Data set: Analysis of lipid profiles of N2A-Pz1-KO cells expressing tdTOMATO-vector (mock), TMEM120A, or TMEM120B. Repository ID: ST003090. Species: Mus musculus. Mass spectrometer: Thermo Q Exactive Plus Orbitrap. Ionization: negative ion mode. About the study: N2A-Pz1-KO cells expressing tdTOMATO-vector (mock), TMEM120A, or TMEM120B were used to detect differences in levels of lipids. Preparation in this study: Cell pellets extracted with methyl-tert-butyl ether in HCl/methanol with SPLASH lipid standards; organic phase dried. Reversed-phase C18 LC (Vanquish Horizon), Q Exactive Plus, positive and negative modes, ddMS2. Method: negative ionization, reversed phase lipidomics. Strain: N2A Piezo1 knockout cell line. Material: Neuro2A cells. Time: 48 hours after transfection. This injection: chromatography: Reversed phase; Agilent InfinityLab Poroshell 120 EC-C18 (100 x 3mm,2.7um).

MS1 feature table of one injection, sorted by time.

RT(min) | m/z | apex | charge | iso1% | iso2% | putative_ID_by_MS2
13.22 | 568.4946 | 1.9e6 | 1 | 38 | 8 | C34H66NO5-
13.23 | 787.5995 | 1.1e6 | 1 | 51 | 15 |
13.23 | 736.4930 | 1.0e6 | 1 | 43 | 11 | PE 36:5, C41H72NO8P [M-H]-
13.24 | 381.3737 | 1.1e6 | 1 | 24 | - |
13.24 | 1521.0942 | 9.5e5 | - | - | - |
13.24 | 1496.0913 | 8.2e5 | 1 | 74 | 45 |
13.26 | 325.3111 | 1.3e6 | 1 | 22 | - |
13.27 | 838.5643 | 4.0e6 | 1 | 49 | - |
13.27 | 766.5188 | 8.2e5 | - | - | - |
13.29 | 790.5620 | 7.1e7 | 1 | 46 | 12 |
13.29 | 872.5658 | 3.5e6 | 1 | 56 | 14 |
13.29 | 1522.1049 | 1.9e6 | 1 | 76 | 39 |
13.29 | 850.6213 | 1.6e6 | 1 | 50 | - |
13.29 | 852.5794 | 1.1e6 | 1 | 61 | - |
13.29 | 1520.0910 | 9.6e5 | - | - | - |
13.29 | 1438.8820 | 7.1e5 | 1 | 104 | 49 |
13.30 | 889.5837 | 2.3e7 | 1 | 53 | - | PI 38:2, C47H87O13P [M-H]-
13.33 | 793.5369 | 8.2e5 | - | - | - |
13.33 | 761.9573 | 7.2e5 | 2 | 77 | - |
13.33 | 1235.8027 | 7.1e5 | 1 | 75 | 37 |
13.34 | 790.2794 | 1.7e7 | 1 | 33 | 6 |
13.34 | 766.2353 | 2.3e6 | 1 | 31 | 34 |
13.36 | 852.2960 | 1.3e6 | 1 | 42 | 10 |
13.36 | 779.5666 | 6.8e5 | 1 | 30 | - |
13.37 | 594.5101 | 3.0e6 | 1 | 40 | 8 | C36H68NO5-
13.37 | 1548.1198 | 1.3e6 | 1 | 82 | 51 |
13.38 | 898.5813 | 1.9e6 | - | - | - |
13.40 | 816.5775 | 3.9e7 | - | - | - | PC 34:2, C42H80NO8P [M+CH3COO]-
13.40 | 778.5631 | 1.6e6 | - | - | - |
13.40 | 862.3378 | 7.2e5 | - | - | - |
13.43 | 899.5849 | 1.1e6 | 1 | 29 | - |
13.44 | 817.5808 | 1.9e7 | - | - | - |
13.44 | 597.4846 | 1.7e6 | 1 | 38 | 9 |
13.45 | 915.5993 | 1.9e6 | 1 | 55 | - | PI 40:3, C49H89O13P [M-H]-
13.45 | 725.5137 | 9.1e5 | 1 | 45 | - |
13.45 | 852.2729 | 9.0e5 | - | - | - |
13.45 | 793.2535 | 7.7e5 | 1 | 31 | - |
13.47 | 750.5683 | 8.7e6 | 1 | 46 | 11 | C38H78NO7P [M+CH3COO]-
13.47 | 840.5797 | 7.6e6 | 1 | 51 | - |
13.47 | 814.5621 | 5.5e6 | 1 | 44 | - | PS 38:2, C44H82NO10P [M-H]-
13.47 | 688.4936 | 4.9e6 | 1 | 38 | 9 |
13.47 | 849.5896 | 2.0e6 | 1 | 45 | - | C45H86O12P-
13.47 | 802.5613 | 1.9e6 | 1 | 49 | - |
13.47 | 570.4659 | 1.1e6 | 1 | 56 | 31 |
13.47 | 819.5864 | 1.0e6 | - | - | - |
13.47 | 582.5102 | 1.0e6 | - | - | - |
13.48 | 811.6216 | 1.4e7 | 1 | 47 | 14 |
13.48 | 866.5951 | 7.0e6 | 1 | 50 | 15 |
13.48 | 762.5106 | 6.1e6 | 1 | 44 | 10 |
13.48 | 804.5779 | 5.9e6 | 1 | 47 | 13 |
13.48 | 774.5680 | 3.9e6 | 1 | 48 | - |
13.48 | 501.4158 | 1.0e6 | 1 | 35 | - |
13.48 | 810.6154 | 9.6e5 | - | - | - |
13.48 | 585.4847 | 9.2e5 | 1 | 35 | - |
13.48 | 536.3564 | 9.1e5 | 1 | 33 | - |
13.49 | 738.5087 | 1.3e7 | 1 | 48 | 10 | PE 36:4, C41H74NO8P [M-H]-
13.49 | 714.5090 | 1.3e7 | 1 | 43 | 10 | PE 34:2, C39H74NO8P [M-H]-
13.49 | 891.5948 | 4.6e6 | 1 | 48 | - |
13.49 | 701.5140 | 2.7e6 | 1 | 44 | 10 |
13.49 | 203.0326 | 1.0e6 | - | - | - |
13.49 | 876.6084 | 7.0e5 | - | - | - |
13.51 | 465.3311 | 1.2e6 | 1 | 30 | 38 |
13.51 | 311.1686 | 1.2e6 | - | - | - |
13.51 | 798.5674 | 9.0e5 | 1 | 60 | - |
13.52 | 860.3585 | 2.3e6 | 1 | 38 | - |
13.52 | 489.3755 | 1.3e6 | - | - | - |
13.52 | 339.1997 | 8.1e5 | 1 | 19 | - |
13.54 | 788.5263 | 8.0e6 | 1 | 45 | - |
13.54 | 718.3157 | 3.7e6 | 1 | 32 | 7 |
13.54 | 722.5140 | 1.4e6 | 1 | 47 | 11 |
13.54 | 875.6051 | 1.2e6 | - | - | - |
13.54 | 894.6102 | 1.1e6 | 1 | 43 | 17 |
13.54 | 824.5826 | 7.3e5 | 1 | 47 | - |
13.55 | 339.3266 | 1.3e7 | 1 | 25 | 2 |
13.55 | 842.5952 | 1.1e7 | 1 | 52 | - |
13.55 | 789.6149 | 6.0e6 | 1 | 47 | 12 | C41H83N2O6P [M+CH3COO]-
13.55 | 866.2295 | 2.3e6 | 1 | 24 | 26 |
13.55 | 709.5530 | 1.8e6 | 1 | 43 | 13 |
13.56 | 764.5262 | 1.9e7 | 1 | 49 | 13 | PE 38:5, C43H76NO8P [M-H]-
13.56 | 776.5836 | 1.9e7 | 1 | 47 | 12 | C40H80NO7P [M+CH3COO]-
13.56 | 830.5928 | 3.2e6 | 1 | 44 | - | PC 35:2, C43H82NO8P [M+CH3COO]-
13.56 | 893.2479 | 1.3e6 | 1 | 35 | - |
13.56 | 858.5876 | 7.4e5 | 1 | 48 | - |
13.58 | 890.2733 | 8.6e6 | 1 | 32 | 6 |
13.58 | 395.3893 | 9.4e5 | - | - | - |
13.58 | 803.5827 | 8.0e5 | - | - | - |
13.59 | 792.5781 | 3.5e7 | 1 | 46 | 13 |
13.59 | 917.6148 | 1.5e6 | 1 | 54 | - | PI 40:2, C49H91O13P [M-H]-
13.59 | 874.5820 | 1.4e6 | 1 | 53 | 12 |
13.59 | 854.5954 | 8.2e5 | 1 | 49 | - |
13.59 | 727.5290 | 7.7e5 | 1 | 46 | - |
13.60 | 852.6367 | 1.1e7 | 1 | 51 | 14 |
13.60 | 365.3423 | 1.0e7 | 1 | 25 | 3 | C24H45O2-
13.60 | 1466.9118 | 1.1e6 | 1 | 90 | 42 |
13.62 | 762.9650 | 1.5e6 | 2 | 80 | - |
13.62 | 804.6053 | 7.8e5 | - | - | - |
13.62 | 1173.7625 | 7.2e5 | - | - | - |
13.65 | 802.5989 | 5.2e6 | - | - | - |
13.66 | 599.5001 | 3.9e6 | 1 | 40 | 8 |
13.66 | 1552.1517 | 1.2e6 | 1 | 95 | 43 |
13.66 | 794.5500 | 9.4e5 | 1 | 78 | 31 |
13.66 | 1263.8326 | 8.5e5 | 1 | 67 | - |
13.66 | 1142.7534 | 7.5e5 | 2 | 78 | - |
13.67 | 1578.1656 | 4.2e6 | 1 | 94 | 49 |
13.67 | 900.5971 | 3.6e6 | 1 | 51 | 15 |
13.67 | 572.4814 | 3.1e6 | 1 | 37 | 29 |
13.67 | 880.6101 | 1.4e6 | 1 | 56 | 17 |
13.67 | 821.5681 | 1.1e6 | 1 | 49 | - |
13.67 | 815.6306 | 7.3e5 | 1 | 60 | - |
13.69 | 826.5976 | 1.8e6 | - | - | - |
13.70 | 818.5929 | 1.3e8 | 1 | 50 | 14 |
13.70 | 878.6519 | 3.7e6 | - | - | - |
13.70 | 407.3893 | 1.4e6 | 1 | 42 | - |
13.70 | 658.5414 | 1.0e6 | 1 | 47 | 11 |
13.72 | 596.5256 | 2.9e7 | 1 | 39 | 8 | C36H70NO5-
13.72 | 803.6022 | 2.6e6 | - | - | - |
13.72 | 536.5044 | 9.6e5 | 1 | 41 | - |
13.72 | 744.5562 | 8.5e5 | 1 | 45 | - |
13.73 | 748.5313 | 6.5e6 | 1 | 45 | 10 |
13.73 | 674.5144 | 3.9e6 | 1 | 36 | 9 |
13.73 | 409.4049 | 3.3e6 | 1 | 29 | - |
13.73 | 690.5093 | 2.1e6 | 1 | 42 | 13 |
13.73 | 882.3332 | 1.5e6 | - | - | - |
13.73 | 752.5260 | 1.1e6 | 1 | 52 | - |
13.74 | 740.5243 | 1.1e7 | 1 | 48 | 10 | PE 36:3, C41H76NO8P [M-H]-
13.74 | 1175.7780 | 2.4e6 | 1 | 67 | 36 |
13.74 | 879.6552 | 1.9e6 | - | - | - |
13.74 | 818.2780 | 1.6e6 | 1 | 31 | - |
13.74 | 827.6010 | 1.1e6 | - | - | - |
13.74 | 297.1528 | 9.7e5 | - | - | - |
13.74 | 729.5276 | 7.3e5 | - | - | - |
13.76 | 853.6188 | 9.6e5 | - | - | - |
13.76 | 1476.1025 | 6.8e5 | 1 | 84 | - |
13.77 | 818.3101 | 3.6e8 | 1 | 34 | 6 |
13.77 | 880.3266 | 1.4e7 | 1 | 38 | - |
13.77 | 312.2907 | 2.5e6 | 1 | 24 | - |
13.77 | 804.2950 | 2.0e6 | - | - | - |
13.77 | 819.2726 | 8.6e5 | - | - | - |
13.78 | 716.5245 | 7.4e7 | 1 | 46 | 11 | PE 34:1, C39H76NO8P [M-H]-
13.78 | 794.2660 | 5.1e7 | 1 | 30 | 30 |
13.78 | 724.5294 | 2.1e7 | 1 | 43 | 12 | C41H76NO7P [M-H]-
13.78 | 821.2839 | 1.0e7 | 1 | 31 | - |
13.78 | 700.5298 | 7.8e6 | 1 | 40 | 9 | C39H76NO7P [M-H]-
13.78 | 353.3423 | 3.8e6 | 1 | 24 | - |
13.78 | 1604.1798 | 3.1e6 | 1 | 81 | 44 |
13.78 | 265.1478 | 2.7e6 | - | - | - |
13.78 | 774.5466 | 2.4e6 | 1 | 53 | 13 |
13.78 | 728.5235 | 1.5e6 | - | - | - |
13.78 | 790.5989 | 1.4e6 | - | - | - |
13.78 | 339.1997 | 1.4e6 | - | - | - |
13.78 | 1630.1933 | 1.2e6 | 1 | 88 | 54 |
13.78 | 1042.5606 | 1.1e6 | 1 | 61 | - |
13.78 | 806.5944 | 7.6e5 | - | - | - |
13.78 | 778.5420 | 6.9e5 | 1 | 60 | - |
13.80 | 844.6104 | 6.9e7 | 1 | 51 | 15 | PC 36:2, C44H84NO8P [M+CH3COO]-
13.80 | 622.5417 | 1.3e6 | 1 | 44 | - |
13.80 | 1014.5299 | 1.0e6 | - | - | - |
13.81 | 750.5470 | 1.1e7 | 1 | 46 | - |
13.81 | 852.6155 | 1.5e6 | - | - | - |
13.81 | 423.4206 | 1.0e6 | - | - | - |
13.81 | 523.0205 | 1.0e6 | 1 | 14 | - |
13.81 | 829.6169 | 9.0e5 | - | - | - |
13.81 | 893.6139 | 7.3e5 | - | - | - |
13.84 | 868.6104 | 4.7e6 | 1 | 51 | - | PC 38:4, C46H84NO8P [M+CH3COO]-
13.84 | 325.1841 | 2.1e6 | - | - | - |
13.85 | 742.5398 | 7.3e7 | 1 | 45 | 11 |
13.85 | 790.5414 | 3.5e7 | 1 | 48 | 12 | PE 40:6, C45H78NO8P [M-H]-
13.85 | 311.1685 | 2.4e6 | - | - | - |
13.85 | 1502.1164 | 9.3e5 | 1 | 78 | 47 |
13.85 | 904.6665 | 7.1e5 | - | - | - |
13.85 | 906.6261 | 6.8e5 | 1 | 54 | - |
13.87 | 778.5990 | 1.7e7 | 1 | 47 | - | C40H82NO7P [M+CH3COO]-
13.87 | 769.5503 | 1.7e6 | - | - | - |
13.87 | 926.6127 | 1.4e6 | 1 | 64 | - |
13.87 | 895.6296 | 8.9e5 | - | - | - |
13.89 | 828.6133 | 2.0e6 | - | - | - |
13.89 | 1552.1291 | 6.9e5 | 1 | 92 | 51 |
13.91 | 766.5416 | 7.0e7 | 1 | 48 | 12 |
13.91 | 832.6084 | 3.9e6 | 1 | 55 | 16 |
13.91 | 780.6054 | 2.2e6 | 1 | 20 | - |
13.91 | 894.6261 | 1.7e6 | - | - | - |
13.92 | 754.5416 | 1.1e6 | 1 | 52 | - |
13.92 | 1564.1874 | 1.0e6 | 1 | 104 | - |
13.92 | 1590.2014 | 9.5e5 | 1 | 109 | - |
13.92 | 848.5458 | 7.1e5 | - | - | - |
13.92 | 791.6028 | 6.9e5 | 1 | 26 | - |
13.93 | 804.6143 | 6.0e7 | - | - | - |
13.93 | 871.6295 | 3.2e6 | - | - | - |
13.93 | 730.5398 | 1.8e6 | 1 | 49 | 11 |
13.93 | 595.5416 | 1.6e6 | 1 | 33 | - |
13.93 | 816.5568 | 7.2e5 | - | - | - |
13.95 | 792.5575 | 1.4e7 | 1 | 52 | 14 | PE 40:5, C45H80NO8P [M-H]-
13.95 | 858.6257 | 1.7e6 | 1 | 59 | 21 |
13.95 | 676.5301 | 1.7e6 | 1 | 49 | - |
13.95 | 1512.1369 | 7.8e5 | 1 | 91 | 53 |
13.96 | 894.2601 | 1.5e7 | 1 | 32 | 34 |
13.96 | 921.3121 | 8.4e5 | - | - | - |
13.98 | 805.6177 | 2.9e7 | 1 | 28 | 6 |
13.98 | 817.6457 | 2.5e6 | 1 | 49 | 15 |
13.98 | 1550.2087 | 8.7e5 | 1 | 95 | 52 |
13.98 | 866.6310 | 7.5e5 | 1 | 55 | 22 |
13.99 | 870.6261 | 5.6e6 | - | - | - | PS 42:2, C48H90NO10P [M-H]-
13.99 | 726.5456 | 4.2e6 | 1 | 48 | 12 |
13.99 | 886.6181 | 1.6e6 | 1 | 60 | 16 |
13.99 | 487.3790 | 1.3e6 | - | - | - |
14.00 | 830.6293 | 1.6e7 | 1 | 49 | - | C44H86NO7P [M+CH3COO]-
14.00 | 820.6091 | 1.0e7 | 1 | 51 | 15 | PC 34:0, C42H84NO8P [M+CH3COO]-
14.00 | 583.5417 | 7.1e6 | 1 | 36 | 7 | C35H71N2O4-
14.00 | 921.2784 | 5.3e6 | 1 | 35 | 7 |
14.00 | 980.3211 | 3.7e6 | 1 | 39 | - |
14.00 | 880.6676 | 3.4e6 | 1 | 51 | 16 |
14.02 | 918.3040 | 6.9e7 | 1 | 37 | 7 |
14.02 | 702.5454 | 1.9e7 | 1 | 46 | 10 | C39H78NO7P [M-H]-
14.04 | 367.3580 | 2.9e7 | 1 | 25 | 4 |
14.04 | 1592.2164 | 1.3e6 | 1 | 84 | 52 |
14.06 | 539.5152 | 1.7e6 | 1 | 33 | - |
14.06 | 854.6308 | 1.5e6 | 1 | 55 | - |
14.06 | 906.6828 | 9.4e5 | 1 | 62 | - |
14.06 | 718.5412 | 8.9e5 | 1 | 53 | - |
14.07 | 846.6263 | 7.3e7 | 1 | 49 | 14 | PC 36:1, C44H86NO8P [M+CH3COO]-
14.07 | 393.3736 | 4.0e6 | - | - | - |
14.07 | 928.6278 | 2.0e6 | - | - | - |
14.07 | 843.6634 | 1.4e6 | 1 | 48 | 17 |
14.07 | 1619.2351 | 6.8e5 | - | - | - |
14.10 | 624.5574 | 4.6e6 | 1 | 42 | 11 | C36H71NO3 [M+CH3COO]-
14.10 | 1634.2248 | 1.4e6 | 1 | 103 | 73 |
14.10 | 756.5575 | 8.0e5 | - | - | - |
14.10 | 449.4362 | 7.6e5 | - | - | - |
14.10 | 870.6814 | 7.4e5 | - | - | - |
14.11 | 768.5575 | 1.1e7 | 1 | 50 | 12 | PE 38:3, C43H80NO8P [M-H]-
14.11 | 776.5622 | 2.2e6 | 1 | 47 | - |
14.11 | 394.3770 | 1.2e6 | 1 | 20 | - |
14.11 | 929.6312 | 1.1e6 | - | - | - |
14.11 | 437.4362 | 7.9e5 | 1 | 34 | - |
14.11 | 1618.2307 | 7.1e5 | - | - | - |
14.13 | 752.5624 | 7.4e6 | 1 | 50 | 12 |
14.13 | 846.3434 | 2.4e6 | 1 | 38 | 9 |
14.14 | 869.6783 | 1.5e6 | - | - | - | C49H94N2O8P-
14.14 | 896.6413 | 8.6e5 | 1 | 68 | - |
14.15 | 744.5555 | 3.7e7 | 1 | 46 | 12 |
14.15 | 1018.2983 | 9.1e6 | 1 | 38 | 8 |
14.15 | 728.5609 | 7.0e6 | 1 | 47 | 13 | C41H80NO7P [M-H]-
14.15 | 994.2543 | 1.3e6 | 1 | 35 | 35 |
14.15 | 1021.2728 | 1.1e6 | 1 | 42 | - |
14.15 | 1532.1621 | 9.1e5 | 1 | 97 | 47 |
14.15 | 599.4890 | 8.3e5 | 1 | 39 | - |
14.15 | 849.6018 | 7.9e5 | - | - | - |
14.15 | 822.5804 | 7.3e5 | - | - | - |
14.15 | 627.5317 | 7.2e5 | - | - | - |
14.17 | 794.5729 | 4.7e6 | - | - | - | PE 40:4, C45H82NO8P [M-H]-
14.17 | 818.6296 | 1.4e6 | 1 | 45 | - |
14.17 | 908.6410 | 9.8e5 | - | - | - |
14.18 | 451.4518 | 1.6e6 | 1 | 39 | - |
14.21 | 872.6415 | 1.9e7 | 1 | 52 | - | PC 38:2, C46H88NO8P [M+CH3COO]-
14.21 | 795.5761 | 2.6e6 | - | - | - |
14.21 | 778.5777 | 2.1e6 | 1 | 47 | - |
14.21 | 650.5727 | 1.5e6 | 1 | 47 | 12 |
14.22 | 954.6457 | 7.0e5 | - | - | - |
14.24 | 826.5596 | 1.0e6 | 1 | 42 | 13 |
14.25 | 625.5050 | 2.1e6 | 1 | 42 | 9 |
14.25 | 381.3737 | 1.8e6 | - | - | - |
14.26 | 806.6302 | 1.4e7 | 1 | 48 | 14 | C42H86NO7P [M+CH3COO]-
14.26 | 770.5732 | 7.0e6 | 1 | 49 | - | PE 38:2, C43H82NO8P [M-H]-
14.26 | 860.6419 | 1.2e6 | 1 | 60 | 17 |
14.26 | 856.6471 | 1.1e6 | 1 | 53 | - |
14.26 | 1118.2923 | 9.2e5 | - | - | - |
14.26 | 899.6603 | 7.5e5 | - | - | - |
14.31 | 898.6570 | 1.3e6 | - | - | - |
14.31 | 772.5787 | 9.4e5 | - | - | - |
14.32 | 832.6452 | 3.3e7 | 1 | 51 | 15 |
14.32 | 651.5205 | 2.5e6 | 1 | 46 | 11 |
14.32 | 623.5734 | 2.2e6 | 1 | 43 | - |
14.32 | 914.6491 | 1.4e6 | 1 | 59 | 19 |
14.33 | 894.6618 | 6.8e5 | - | - | - |
14.35 | 845.6788 | 4.3e6 | 1 | 56 | 17 |
14.35 | 754.5787 | 3.1e6 | 1 | 47 | - | C43H82NO7P [M-H]-
14.36 | 730.5765 | 1.5e7 | 1 | 49 | 12 | C41H82NO7P [M-H]-
14.36 | 842.6763 | 9.0e5 | 1 | 54 | 22 |
14.38 | 701.5375 | 1.8e6 | - | - | - |
14.38 | 796.5890 | 1.3e6 | 1 | 53 | 17 | PE 40:3, C45H84NO8P [M-H]-
14.39 | 859.6661 | 1.7e6 | - | - | - |
14.39 | 849.6461 | 9.3e5 | 1 | 35 | - |
14.39 | 567.5471 | 8.1e5 | 1 | 44 | - |
14.40 | 871.6942 | 8.1e6 | 1 | 53 | - | C49H96N2O8P-
14.40 | 646.5645 | 1.3e6 | 1 | 44 | 12 |
14.40 | 287.9942 | 8.4e5 | - | - | - |
14.43 | 858.6629 | 3.2e6 | - | - | - | C46H90NO7P [M+CH3COO]-
14.43 | 780.5936 | 1.1e6 | - | - | - |
14.45 | 874.6573 | 1.2e7 | 1 | 53 | 15 | PC 38:1, C46H90NO8P [M+CH3COO]-
14.45 | 652.5885 | 4.9e6 | 1 | 48 | 10 |
14.45 | 677.5379 | 1.3e6 | 1 | 47 | 14 |
14.45 | 868.6916 | 7.9e5 | 1 | 54 | - |
14.46 | 395.3894 | 9.5e6 | 1 | 28 | 4 |
14.46 | 772.5890 | 2.4e6 | 1 | 48 | 15 | PE 38:1, C43H84NO8P [M-H]-
14.46 | 687.5796 | 2.0e6 | 1 | 51 | 11 |
14.47 | 756.5942 | 3.5e6 | 1 | 51 | 14 |
14.49 | 900.6726 | 5.4e6 | 1 | 52 | - | PC 40:2, C48H92NO8P [M+CH3COO]-
14.49 | 655.5630 | 1.0e6 | 1 | 36 | 13 |
14.50 | 496.4370 | 1.3e6 | 1 | 33 | - |
14.52 | 627.5208 | 3.0e6 | 1 | 46 | 9 |
14.52 | 421.4050 | 2.3e6 | - | - | - |
14.52 | 859.6946 | 1.0e6 | 1 | 53 | 16 |
14.53 | 678.6058 | 3.5e6 | 1 | 46 | 12 | C42H80NO5-
14.53 | 798.6043 | 1.5e6 | 1 | 54 | - | PE 40:2, C45H86NO8P [M-H]-
14.54 | 704.6211 | 4.3e6 | 1 | 47 | 12 |
14.56 | 653.5363 | 9.4e6 | 1 | 43 | 10 |
14.56 | 681.5803 | 9.5e5 | 1 | 33 | 10 |
14.56 | 713.5949 | 9.1e5 | 1 | 43 | - |
14.56 | 697.5442 | 7.4e5 | 1 | 46 | - |
14.57 | 727.5740 | 8.5e5 | 1 | 38 | - |
14.59 | 493.4988 | 1.7e6 | 1 | 39 | - |
14.60 | 491.4832 | 8.5e5 | 1 | 36 | - |
14.60 | 707.5956 | 8.3e5 | 1 | 47 | - |
14.63 | 834.6615 | 3.7e6 | 1 | 59 | 15 | C46H93NO9P-
14.63 | 732.5933 | 8.5e5 | 1 | 52 | - |
14.63 | 846.6626 | 7.0e5 | 1 | 54 | - |
14.64 | 870.7073 | 2.4e6 | 1 | 46 | 13 | C50H96NO10-
14.66 | 679.5535 | 9.1e6 | 1 | 47 | 12 |
14.66 | 703.5530 | 8.1e6 | 1 | 48 | 12 |
14.66 | 860.6786 | 6.4e6 | 1 | 55 | - | C46H92NO7P [M+CH3COO]-
14.66 | 566.5519 | 9.0e5 | 1 | 42 | - |
14.66 | 651.6046 | 7.5e5 | 1 | 40 | - |
14.67 | 873.7098 | 8.2e6 | 1 | 54 | 16 |
14.67 | 758.6095 | 6.7e6 | 1 | 51 | 12 | C43H85NO7P-
14.67 | 1027.6043 | 1.9e6 | 1 | 52 | 14 |
14.67 | 692.6213 | 1.1e6 | 1 | 47 | 11 |
14.67 | 886.6935 | 9.3e5 | 1 | 56 | - |
14.68 | 729.5682 | 8.8e5 | - | - | - |
14.68 | 877.6753 | 7.1e5 | 1 | 27 | - |
14.70 | 598.5526 | 8.1e5 | 1 | 30 | - |
14.71 | 595.5781 | 1.1e7 | 1 | 41 | 9 |
14.73 | 784.6249 | 1.3e6 | 1 | 48 | - |
14.74 | 529.4622 | 1.2e7 | 1 | 37 | 8 |
14.74 | 656.5753 | 1.1e6 | 1 | 37 | 29 |
14.74 | 684.6003 | 7.9e5 | 1 | 21 | - |
14.75 | 680.6214 | 8.7e6 | 1 | 44 | 12 | C42H82NO5-
14.77 | 902.6882 | 5.8e6 | 1 | 55 | - | PC 40:1, C48H94NO8P [M+CH3COO]-
14.77 | 715.6103 | 2.4e6 | 1 | 44 | 12 |
14.77 | 800.6196 | 1.5e6 | - | - | - | PE 40:1, C45H88NO8P [M-H]-
14.79 | 524.4682 | 1.2e6 | 1 | 36 | - | C32H62NO4-
14.81 | 706.6366 | 1.9e7 | 1 | 49 | 13 | C44H84NO5-
14.81 | 705.5690 | 4.7e6 | 1 | 45 | 12 |
14.81 | 655.5518 | 3.6e6 | 1 | 42 | 9 |
14.81 | 709.6109 | 3.4e6 | 1 | 46 | 14 |
14.81 | 928.7034 | 3.3e6 | 1 | 61 | - | PC 42:2, C50H96NO8P [M+CH3COO]-
14.81 | 423.4206 | 2.5e6 | 1 | 30 | 5 |
14.81 | 683.5959 | 2.2e6 | - | - | - |
14.81 | 682.5924 | 2.0e6 | - | - | - |
14.81 | 768.6537 | 9.6e5 | 1 | 50 | - |
14.81 | 801.6229 | 8.1e5 | - | - | - |
14.82 | 449.4363 | 2.7e6 | 1 | 34 | 5 |
14.82 | 850.6367 | 1.5e6 | 1 | 58 | 17 | PE 44:4, C49H90NO8P [M-H]-
14.82 | 826.6348 | 8.1e5 | 1 | 50 | - |
14.84 | 527.4466 | 3.0e6 | - | - | - |
14.85 | 681.5691 | 9.3e6 | 1 | 45 | 11 |
14.87 | 1399.9614 | 1.6e6 | 1 | 84 | - |
14.88 | 1055.6349 | 7.7e6 | 1 | 56 | 17 |
14.88 | 1071.6322 | 2.3e6 | 1 | 56 | 18 |
14.88 | 955.6434 | 2.2e6 | 1 | 48 | 15 |
14.88 | 694.6370 | 2.1e6 | 1 | 46 | 12 | C43H84NO5-
14.88 | 528.4499 | 1.2e6 | - | - | - |
14.88 | 863.6977 | 8.8e5 | 1 | 27 | - |
14.88 | 521.5300 | 6.8e5 | 1 | 39 | - |
14.89 | 786.6406 | 1.7e6 | 1 | 52 | - | C45H90NO7P [M-H]-
14.89 | 1058.6095 | 1.7e6 | 1 | 53 | 16 |
14.92 | 1425.9838 | 1.5e6 | 1 | 82 | - |
14.92 | 535.5455 | 1.2e6 | 1 | 40 | 8 |
14.92 | 1155.6285 | 8.7e5 | - | - | - |
14.93 | 707.5846 | 4.7e6 | 1 | 47 | 11 |
14.93 | 594.5830 | 2.3e6 | 1 | 30 | 6 |
14.93 | 888.7093 | 2.0e6 | 1 | 55 | - | C48H96NO7P [M+CH3COO]-
14.93 | 862.6944 | 1.6e6 | - | - | - | C46H94NO7P [M+CH3COO]-
14.96 | 623.6099 | 6.0e7 | 1 | 44 | 10 |
14.96 | 905.7075 | 1.2e6 | 1 | 33 | 8 |
14.96 | 609.5946 | 1.0e6 | 1 | 39 | 10 |
14.96 | 1401.9722 | 9.9e5 | - | - | - |
14.98 | 626.5841 | 2.5e6 | 1 | 42 | - |
14.98 | 599.5650 | 9.5e5 | 1 | 48 | 27 |
14.99 | 685.6267 | 1.5e6 | 1 | 51 | - |
15.01 | 708.6522 | 2.1e7 | 1 | 48 | 13 | C44H86NO5-
15.01 | 650.6091 | 2.5e6 | 1 | 48 | 10 |
15.01 | 904.7042 | 2.0e6 | - | - | - | PC 40:0, C48H96NO8P [M+CH3COO]-
15.01 | 828.6504 | 1.7e6 | 1 | 48 | 13 |
15.01 | 1427.9982 | 1.7e6 | - | - | - |
15.02 | 930.7190 | 6.6e6 | 1 | 59 | 19 | PC 42:1, C50H98NO8P [M+CH3COO]-
15.02 | 711.6266 | 3.5e6 | 1 | 45 | 12 |
15.02 | 684.6082 | 2.1e6 | 1 | 42 | 27 |
15.02 | 770.6696 | 1.1e6 | 1 | 56 | 19 |
15.05 | 713.4950 | 6.9e5 | 2 | 83 | - |
15.06 | 956.7368 | 1.4e6 | 1 | 57 | - | PC 44:2, C52H100NO8P [M+CH3COO]-
15.06 | 676.6265 | 8.9e5 | 1 | 43 | 14 |
15.08 | 1429.0028 | 1.4e6 | - | - | - |
15.08 | 1454.0133 | 8.4e5 | - | - | - |
15.09 | 683.5849 | 1.6e6 | 1 | 52 | 12 |
15.10 | 709.6001 | 2.3e6 | 1 | 47 | - |
15.12 | 477.4676 | 5.8e6 | 1 | 35 | 6 |
15.12 | 1430.0091 | 8.1e5 | 1 | 60 | - |
15.13 | 451.4520 | 8.2e5 | 1 | 35 | - |
15.19 | 577.5929 | 1.1e6 | 1 | 41 | - |
15.19 | 890.7255 | 6.8e5 | 1 | 62 | 22 |
